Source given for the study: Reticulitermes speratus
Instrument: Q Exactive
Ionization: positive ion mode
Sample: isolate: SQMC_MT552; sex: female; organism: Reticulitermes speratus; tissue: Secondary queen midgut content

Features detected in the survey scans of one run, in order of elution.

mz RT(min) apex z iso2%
738.6612 40.73 2.2e5 1 13
624.5931 40.75 9.3e5 1 11
645.5222 40.75 8.0e5 1 11
629.5482 40.75 4.0e5 1 10
607.5664 40.75 3.2e5 1 13
806.6878 40.79 1.5e5 - -
419.3156 40.82 8.4e5 1 -
457.2715 40.82 1.5e5 - -
666.6038 40.88 2.6e5 1 12
687.5328 40.88 2.0e5 1 9
620.4744 40.91 1.9e5 1 -
654.6036 40.91 1.6e5 1 -
675.5328 40.91 1.4e5 1 -
620.5768 40.94 4.4e5 1 9
846.2934 40.98 1.9e5 1 75
832.7038 41.06 2.7e5 1 17
896.7139 41.09 4.0e5 1 32
744.5930 41.09 2.3e5 1 17
980.2800 41.15 1.9e5 1 91
768.6719 41.32 2.1e5 1 -
794.6877 41.46 1.5e6 1 15
799.6428 41.46 2.5e5 1 16
815.6169 41.49 6.6e5 1 18
682.5986 41.62 2.5e5 1 12
642.6037 41.87 1.5e5 1 -
920.3127 41.99 1.5e5 - -
921.3136 41.99 1.5e5 1 46
770.6299 42.02 2.7e5 1 19
1055.3004 42.02 1.4e5 1 59
852.6932 42.23 1.6e5 1 16
760.6456 42.53 2.2e5 1 -
852.6933 42.62 1.8e5 1 -
736.6457 42.81 1.3e5 1 18
812.6773 42.95 2.9e5 1 20
573.9005 42.97 5.7e5 1 -
812.6557 43.27 3.9e5 1 17
774.6612 43.42 1.5e5 1 -
998.7886 43.45 1.6e5 1 34
800.6771 43.50 2.2e5 1 -
750.6613 43.65 1.1e6 1 -
